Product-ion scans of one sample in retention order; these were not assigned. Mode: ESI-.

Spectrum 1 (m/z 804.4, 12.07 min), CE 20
# + [≤ 5 %]
279.2; 440.9; 279.4; 566.2; 640.1; 403.2; 479.2; 505.9
# ++ [5–20 %]
401.2; 253.3; 434.0; 478.3; 742.4; 480.2; 282.2; 357.2; 281.2; 280.2; 520.0; 283.3; 481.1; 506.2; 743.4; 455.0; 492.3; 522.0; 483.9; 497.0; 597.9
# +++ [> 20 %]
744.4; 329.2; 464.9; 804.4; 255.2; 375.2; 256.2

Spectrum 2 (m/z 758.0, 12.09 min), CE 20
# + [≤ 5 %]
314.0; 488.1; 626.0; 678.0; 433.9; 449.8; 633.8; 613.9
# ++ [5–20 %]
658.0; 368.0; 414.0; 444.2; 405.3; 490.2; 637.8; 738.0; 470.1; 517.9; 520.2; 757.8; 167.1; 494.4
# +++ [> 20 %]
281.2; 462.2; 375.2; 494.2; 726.4; 255.2; 476.1

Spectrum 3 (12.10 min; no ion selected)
# + [≤ 5 %]
667.3; 730.0; 988.4; 544.0; 930.8; 853.0; 455.8; 674.2; 703.8; 867.0; 406.4
# ++ [5–20 %]
761.3; 840.5; 927.1; 559.1; 582.2; 943.7
# +++ [> 20 %]
791.1; 774.8; 748.2; 800.8; 816.7

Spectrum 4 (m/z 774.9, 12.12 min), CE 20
# ++ [5–20 %]
283.3; 510.2; 329.6; 774.7; 375.2; 446.2; 464.4; 491.2; 490.2; 511.2; 309.4; 377.2; 376.2; 375.9; 444.2; 445.2; 376.4; 444.3
# +++ [> 20 %]
462.2; 329.3; 281.3; 403.2; 282.3; 419.2; 255.2; 331.3; 460.2; 401.2; 464.2; 509.2; 536.3; 256.2; 463.2; 728.4; 328.2; 447.3

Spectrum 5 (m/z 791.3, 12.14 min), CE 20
# + [≤ 5 %]
745.4
# ++ [5–20 %]
452.9; 192.2; 363.0; 611.4
# +++ [> 20 %]
283.3; 791.4; 481.3; 284.2; 328.2; 327.2; 281.3; 480.2; 329.2; 330.2

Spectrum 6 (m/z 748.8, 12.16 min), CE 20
# + [≤ 5 %]
438.2; 462.9; 463.2; 304.2; 418.2; 420.2; 437.2; 330.2; 205.3
# ++ [5–20 %]
329.2; 401.2; 436.2; 748.4; 259.2
# +++ [> 20 %]
303.2; 462.2; 444.2

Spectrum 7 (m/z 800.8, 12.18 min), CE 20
# + [≤ 5 %]
730.6; 761.0; 525.1; 596.9; 493.0; 536.5; 313.3; 508.2; 755.4; 307.3; 373.0; 401.2; 307.5; 472.2; 565.0; 310.3; 536.9
# ++ [5–20 %]
462.2; 311.2; 518.2; 122.9; 282.3
# +++ [> 20 %]
800.4; 536.2; 403.2; 281.2; 309.3; 490.2; 754.4

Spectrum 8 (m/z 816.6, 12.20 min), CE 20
# + [≤ 5 %]
462.2; 776.9; 436.2; 518.9; 550.9; 569.0; 309.2; 528.9; 303.2; 325.0; 382.9; 337.0; 415.0; 417.3; 460.9; 480.9; 534.2; 816.9
# ++ [5–20 %]
506.2; 309.4; 419.1; 417.1; 283.3; 512.9
# +++ [> 20 %]
816.4; 281.2; 552.2; 770.5

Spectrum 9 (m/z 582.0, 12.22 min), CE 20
# + [≤ 5 %]
255.3; 266.1; 536.8; 254.2; 582.0; 377.9
# ++ [5–20 %]
237.3; 504.4; 263.3; 397.9; 332.0; 505.0
# +++ [> 20 %]
536.4; 506.4; 280.2

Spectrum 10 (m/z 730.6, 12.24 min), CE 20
# + [≤ 5 %]
405.3; 419.0; 387.6; 416.9; 494.9; 492.2; 361.0; 399.1; 483.0; 487.1
# ++ [5–20 %]
730.9; 650.8; 646.9; 479.4; 630.9; 365.1; 552.5; 390.9; 504.9; 506.9; 670.9; 464.8; 422.9; 610.9; 395.0; 381.4; 497.8; 503.0; 537.0; 602.8; 282.2; 459.0; 466.8; 462.9
# +++ [> 20 %]
730.4; 403.2

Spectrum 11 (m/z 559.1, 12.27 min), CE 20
# ++ [5–20 %]
301.0; 349.1; 391.0; 335.0; 414.9; 255.1; 307.0; 371.0; 347.0; 309.0
# +++ [> 20 %]
558.9; 374.9; 303.0; 559.4; 459.0; 531.4; 471.1; 351.0; 498.9; 538.9; 355.0; 438.9; 478.9; 329.0; 331.1; 394.9; 419.0; 315.0; 410.9; 311.1; 337.0; 435.0; 352.9; 518.9; 399.0; 299.0

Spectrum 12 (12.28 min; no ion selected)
# + [≤ 5 %]
819.7; 582.9; 728.9; 531.2
# ++ [5–20 %]
717.3; 545.4; 641.6; 774.8
# +++ [> 20 %]
766.7; 687.7; 791.0; 745.0

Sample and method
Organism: Mus musculus
Instrument: ABI Sciex 5500 QTrap
Study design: Lipidomics of mouse embryonic lenses at E18.5 comparing Gpx4 knockout with wild type to test how GPX4 loss affects phospholipids and oxidized phospholipids. Four pooled lens samples per genotype were each acquired with three scan types.
Genotype: Gpx4 knockout
Time: embryonic day 18.5
Material: embryonic eye lens
Method: precursor scan 283, negative mode, C18
Sample: sample source: Eye lens tissue
Dataset: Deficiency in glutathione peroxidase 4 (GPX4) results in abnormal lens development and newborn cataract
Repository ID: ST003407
